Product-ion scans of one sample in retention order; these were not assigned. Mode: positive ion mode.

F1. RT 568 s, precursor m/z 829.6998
829.6957:100 812.6830:1 812.6407:2 793.6088:2 769.4741:1 744.6035:6 191.1011:1 59.0620:6

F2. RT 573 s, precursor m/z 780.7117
763.6456:13 763.5959:5 745.6879:5 745.6248:100 727.6249:12 721.4974:12 721.4534:9 715.5723:10 597.4888:9 551.5115:4 551.4943:5 507.4137:5 475.3510:11 475.3224:18 474.3393:12 474.3076:4 473.3353:11 473.3158:5 463.3108:6 223.0489:11 222.0450:8 221.0486:11 195.0146:7 184.0830:3 60.0611:3 59.0623:30

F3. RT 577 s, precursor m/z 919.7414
919.7428:100 902.8210:2 902.7825:4 901.7874:1 884.7764:20 866.7464:1 859.6017:4 824.4734:1 630.5643:1 622.5520:1 620.5236:8 619.5245:9 618.5237:2 617.5154:3 606.5513:3 606.5298:1 605.5402:6 604.5310:6 603.5380:3 602.5247:5 601.5468:1 601.5208:2 600.5162:2 600.5040:2 599.4941:1 592.5075:1 578.5240:2 261.2228:1

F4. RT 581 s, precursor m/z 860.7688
860.7615:100 858.0129:1 843.7196:2 843.6967:1 825.6877:1 795.6671:1 603.5373:4 601.5219:6 577.5130:1 575.5075:5 573.4897:1 563.4677:1 561.4512:1 549.4852:14 313.2663:1 88.1132:14

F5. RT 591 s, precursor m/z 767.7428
765.2451:5 750.6670:5 578.5230:54 577.5186:16 552.5057:6 550.4913:97 549.4883:38 524.4757:24 523.4707:11 522.4606:71 521.4568:34 496.4440:51 495.4415:29 494.4292:100 493.4251:60 468.4134:56 467.4100:36 466.3983:3

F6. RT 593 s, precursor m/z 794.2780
777.6866:7 605.5388:4 604.5373:5 579.5247:12 578.5232:9 577.5101:100 576.5063:93 575.5001:25 551.4929:11 550.4891:13 549.4787:43 548.4752:45 547.4729:12 523.4609:30 522.4579:37 521.4490:88 520.4437:99 519.4404:37 497.4468:62 496.4447:86 495.4375:54 494.4293:30 493.4201:16 264.2413:3 263.2366:5

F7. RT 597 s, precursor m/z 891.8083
891.8047:100 888.9179:1 874.7770:3 874.7541:2 856.7357:2 849.6917:1 833.7223:1 825.7009:1 825.6777:3 824.7017:1 823.6915:3 823.6650:2 618.5116:3 617.5306:1 605.5449:1 604.5457:1 603.5203:1 602.5305:1 592.5004:1 592.3689:1 591.4949:1 580.5479:1 580.5234:1 579.5338:1 578.5161:6 577.5112:2 89.1156:3 88.1127:11

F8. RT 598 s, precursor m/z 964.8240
964.8262:100 947.7633:1 905.6443:1 824.6802:1 823.6663:1 656.4968:1 653.5537:2 601.5020:1 549.4840:1 102.1292:5 100.1124:1 88.1131:12

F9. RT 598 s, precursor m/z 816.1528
355.0641:100

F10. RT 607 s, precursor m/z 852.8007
852.7915:100 849.9885:3 817.6699:3 801.6502:1 598.4771:2 597.5053:1 594.4587:2 570.4445:2 548.4744:4 102.1282:22 75.1010:1 74.0987:3

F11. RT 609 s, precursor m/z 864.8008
864.7910:100 862.0069:1 847.7158:1 605.5396:2 577.5150:2 563.4961:1 550.5002:1 521.4749:1 88.1130:16

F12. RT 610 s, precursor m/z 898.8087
895.9033:5 881.7488:100 863.7415:12 653.5336:7 627.5239:24 626.5226:18 625.5098:40 624.5046:27 603.5248:21 602.5205:12 601.5098:49 600.5078:28 599.4926:40 598.4879:20 597.4840:9 577.5084:90 576.5057:93 575.5017:33 551.4924:16 550.4901:17 549.4838:7 339.2852:4 338.2778:4 314.2743:7 313.2747:4 288.2383:5 287.2367:6 269.2251:4

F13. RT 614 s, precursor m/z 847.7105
845.0496:4 830.7307:31 812.7219:9 604.5369:6 602.5216:32 601.5200:13 578.5207:13 577.5167:7 576.5057:60 575.5028:30 574.4905:100 573.4869:56 552.5071:36 551.5024:21 550.4904:65 549.4871:38 548.4751:37 547.4722:21 546.4594:5 524.4739:4 313.2740:3 261.2206:4

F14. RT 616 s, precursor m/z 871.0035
853.7454:21 853.7079:27 625.5132:4 599.4963:92 597.5237:6 597.4661:15 575.4969:80 573.4880:100 571.4701:15 569.4492:4 549.5159:4 549.4903:7 523.4626:89 313.2484:8 243.2128:11

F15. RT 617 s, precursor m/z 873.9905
870.9815:8 856.7446:92 838.7344:19 628.5350:4 604.5338:6 602.5202:34 601.5183:16 600.5051:100 599.5019:64 578.5208:61 577.5171:37 576.5040:98 575.5011:68 574.4895:68 573.4866:45 550.4898:6 549.4854:4 339.2882:3 313.2739:5 263.2367:5 262.2243:4 261.2211:9

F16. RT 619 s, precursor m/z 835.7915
833.0884:3 818.7264:7 604.5350:3 590.5213:20 589.5168:7 578.5217:30 577.5152:13 576.5051:86 575.5010:38 564.5043:33 563.5006:15 562.4900:100 561.4857:48 552.5073:3 550.4883:23 549.4821:13 548.4733:16 547.4704:7 538.4897:77 537.4862:43 536.4744:39 535.4702:21

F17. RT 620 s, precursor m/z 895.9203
830.6717:5 829.7408:6 827.7098:6 591.8251:4 116.1442:12 90.1200:4 89.1165:32 88.1131:100

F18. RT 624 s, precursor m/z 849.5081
847.0581:4 832.7460:10 604.5386:25 603.5344:11 578.5203:49 577.5178:31 576.5057:100 575.5021:75 552.5056:57 551.5022:40 550.4899:67 549.4872:49 548.4752:8 547.4720:5 263.2367:3

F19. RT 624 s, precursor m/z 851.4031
834.7518:6 606.5432:8 605.5398:11 604.5356:7 580.5284:19 579.5239:30 578.5148:88 577.5104:100 576.5062:57 575.5007:15 554.5098:25 553.5081:36 552.5018:50 551.4942:50 550.4890:34 549.4869:11

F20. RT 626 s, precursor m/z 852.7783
852.7807:100 841.7414:2 835.7889:1 607.5248:1 606.5602:2 605.5358:1 604.5550:1 581.5302:3 581.5159:1 580.5236:4 579.5160:16 578.5155:22 577.5405:2 577.5068:13 576.5043:5 555.5118:4 554.5150:7 553.5082:8 553.4853:1 552.5037:7 551.4966:6 550.4960:2 549.4912:1 264.2373:1

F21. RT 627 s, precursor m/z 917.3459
917.3452:100 614.8945:5 613.8916:52 612.8847:83 611.8765:9

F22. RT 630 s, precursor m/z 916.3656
613.8900:37 612.8833:89 611.8770:100 610.8738:9

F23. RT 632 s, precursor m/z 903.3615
886.7798:48 885.7758:20 868.7706:6 867.7610:3 630.5446:16 629.5399:26 628.5340:14 608.5563:7 607.5556:13 606.5412:44 605.5392:63 604.5307:83 603.5239:100 602.5178:74 601.5111:44 600.5034:17 599.4978:3 580.5281:7 579.5242:14 578.5181:14 577.5147:6 554.5160:4 553.5059:7 552.5040:6

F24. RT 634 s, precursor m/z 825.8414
580.5380:25 579.5333:11 552.5054:100 551.5018:72 524.4751:28 523.4717:17 239.2365:3

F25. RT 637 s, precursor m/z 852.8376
835.7643:3 607.5544:6 606.5510:4 581.5384:5 580.5366:4 579.5239:100 578.5208:88 577.5178:28 553.5079:57 552.5057:56 551.4998:28 550.4902:10 549.4869:3

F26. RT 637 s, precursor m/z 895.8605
860.6877:100 652.5529:10 638.5405:19 626.5177:19 624.5103:43 624.4781:28 623.5184:19 579.5131:9 578.4993:18 88.1129:50

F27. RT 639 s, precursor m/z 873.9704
856.7634:28 856.7352:75 617.4866:5 603.5504:22 603.5197:23 602.5197:56 601.5235:8 600.5129:56 600.4915:5 599.5320:5 599.4881:34 591.5271:19 578.5107:23 577.5216:18 576.5077:98 575.5269:43 575.5016:100 574.5054:18 574.4781:64 573.4895:52

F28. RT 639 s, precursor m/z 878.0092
875.0057:5 860.7761:15 606.5484:11 605.5499:5 604.5350:85 603.5312:57 580.5339:38 579.5315:25 578.5187:100 577.5150:73 576.5042:47 575.5008:29 265.2519:4

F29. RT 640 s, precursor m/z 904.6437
901.9331:5 887.7948:28 869.7852:4 631.5541:7 630.5515:6 607.5535:39 606.5518:39 605.5385:100 604.5346:97 603.5278:71 602.5203:44 601.5167:15 579.5238:4 578.5206:4 577.5092:5 576.5040:4 265.2514:4

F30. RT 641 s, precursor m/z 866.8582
864.0368:3 849.7796:6 607.5560:17 606.5522:13 605.5485:3 593.5397:100 592.5364:84 591.5319:24 581.5388:7 580.5366:7 579.5242:87 578.5211:76 577.5187:23 567.5238:89 566.5206:85 565.5139:50 564.5049:24 563.5021:7 553.5091:6 552.5048:6 551.5005:3

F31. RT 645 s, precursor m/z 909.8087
892.7841:9 652.5352:100 651.5309:42 626.5200:87 625.5173:40 624.5059:72 623.5024:34 564.5374:4 339.2884:6 337.2742:4

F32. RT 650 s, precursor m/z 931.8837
914.8231:11 632.5672:100 631.5638:55 630.5505:5 606.5498:3 604.5365:63 603.5329:37

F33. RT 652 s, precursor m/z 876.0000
872.9611:4 858.8059:11 858.7812:29 858.7277:5 840.7716:8 840.7254:5 618.5344:5 617.5449:9 604.5402:33 603.5241:27 602.5253:100 601.5500:4 601.5204:34 592.5289:9 590.5468:25 589.5240:14 588.5447:18 587.5543:4 578.5859:16 578.5323:97 577.5312:59 576.5424:47 576.5096:78 575.5737:4 575.5110:78 574.4937:10 552.5090:4 263.2362:4

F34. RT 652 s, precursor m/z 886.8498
883.7728:3 869.7959:95 851.7900:4 641.5833:4 629.5468:24 628.5327:13 627.5333:31 615.5696:3 613.5536:77 603.5275:5 601.5126:21 600.5007:5 599.5035:16 591.5683:38 589.5526:60 587.5375:57 565.5532:4 563.5391:32 537.5237:100 315.2664:5

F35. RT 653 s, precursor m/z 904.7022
901.9510:5 887.8083:14 631.5659:22 607.5626:31 607.1612:4 605.5488:100 603.5337:89 579.5352:3 577.5190:17 575.5037:10 341.3062:3 265.2532:5

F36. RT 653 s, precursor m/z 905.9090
902.9469:6 888.8104:15 632.5702:19 631.5676:9 608.5673:31 607.5690:19 606.5524:100 605.5491:73 604.5375:92 603.5338:64 578.5222:13 577.5196:7 576.5076:8 575.5035:4 265.2531:5

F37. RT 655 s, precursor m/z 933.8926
930.8811:4 916.8323:27 898.8304:4 660.5906:6 659.5883:6 636.5920:32 635.5860:34 634.5798:100 633.5730:76 632.5638:64 631.5573:46 630.5539:15 629.5556:6 610.5713:4 609.5758:3 608.5622:11 607.5554:10 606.5486:20 605.5427:26 604.5322:64 603.5292:48 602.5244:13 601.5209:5 577.5065:4 576.5029:3

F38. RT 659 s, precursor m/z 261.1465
242.9792:11 219.0538:13 201.0747:26 201.0587:6 178.0583:3 159.9997:9 159.0300:38 158.9958:20 141.0078:13 141.0031:28 140.0022:25 113.0580:7 99.9772:46 98.9753:100

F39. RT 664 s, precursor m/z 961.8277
958.7528:14 944.8660:18 944.8380:14 944.7953:15 926.7953:16 879.7787:7 688.6152:17 687.6097:11 686.6102:7 664.6085:8 662.6050:100 661.6348:11 661.6017:94 660.6050:58 659.5923:10 634.5766:26 633.5634:31 632.5652:14 631.5591:9 606.5424:31 605.5466:42 604.5361:39 603.5214:10 580.5198:13 579.5299:8 579.5100:10 578.5201:9 576.5029:7

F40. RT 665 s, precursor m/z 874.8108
857.7722:5 857.7438:6 617.5479:34 605.5505:3 603.5328:100 601.5196:49 591.5336:12 589.5190:45 579.5281:4 577.5186:53 575.4980:90

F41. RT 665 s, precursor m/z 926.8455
909.8218:67 841.7868:5 841.7563:11 669.5911:8 655.5673:42 653.5508:22 643.5792:3 641.5515:12 639.5920:4 639.5741:10 639.5312:7 629.5535:10 627.5383:28 625.5551:14 611.5293:11 605.6015:4 605.5495:6 601.5206:8 591.5491:4 587.5139:4 579.5688:100 577.5516:25 315.2721:4 313.2447:3

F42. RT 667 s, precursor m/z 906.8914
661.6084:3 635.5963:6 633.5802:25 607.5642:62 605.5480:100 579.5333:5 577.5156:23 549.4851:6

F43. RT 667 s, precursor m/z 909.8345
906.9368:8 892.8293:4 841.7401:4 637.6045:5 636.5953:34 635.6213:7 635.5855:8 634.5812:11 627.5347:6 610.5894:11 610.5638:27 609.5744:39 608.5604:100 607.5582:100 606.5825:7 606.5470:29 605.5537:18 581.5506:7 580.5381:34 579.5331:26 578.5169:8 577.5212:8 551.4982:6 549.5056:4

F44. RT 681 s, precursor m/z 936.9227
919.8475:4 691.6489:9 690.6428:7 689.6306:4 665.6448:8 665.6124:4 664.6379:6 663.6204:74 662.6157:46 661.6116:19 637.6044:100 636.6008:78 635.5927:49 634.5815:22 633.5705:4 607.5562:19 606.5479:12 605.5551:6 579.5241:56 578.5214:68 577.5237:20 551.4967:13 550.4900:18 549.4871:6

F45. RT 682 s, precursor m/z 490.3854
490.3839:100 473.1696:2 407.1969:2 391.2878:2 318.1050:3 317.0976:2 100.1109:50 83.0858:9

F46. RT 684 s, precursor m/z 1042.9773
1042.9686:100 1039.6038:1 1025.9034:1 992.9056:1 992.8722:10 992.8429:1 982.8108:1 786.8032:4 786.7387:1 760.7559:1 662.6292:1 100.1253:1 100.1124:4 88.1145:1

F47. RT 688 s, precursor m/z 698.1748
698.1754:57 656.1672:7 638.1598:100 594.1664:20 521.1387:10

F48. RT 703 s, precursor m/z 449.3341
449.3405:100 405.2635:2 370.9319:1 284.9658:1 102.1275:2 59.0629:41

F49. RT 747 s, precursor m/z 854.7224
854.7250:100 581.5388:13 580.5404:14 579.5299:5 553.5052:9 552.5038:8 551.4995:3

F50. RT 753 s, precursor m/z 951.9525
951.9490:89 934.9243:16 678.6831:100 677.6783:39 664.6298:12 663.6210:6 650.6530:14 649.6485:4 580.5296:3 566.5568:27 565.5559:18

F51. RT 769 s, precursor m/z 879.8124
879.8152:100 876.9421:1 623.5007:1 606.5508:23 605.5479:10 597.4839:2 580.5342:27 579.5338:15 578.5206:25 577.5172:14

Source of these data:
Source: Homo sapiens
Material: plasma
Title: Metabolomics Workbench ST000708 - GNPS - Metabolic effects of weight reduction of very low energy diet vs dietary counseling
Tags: Metabolomics Workbench, ST000708, MS analysis
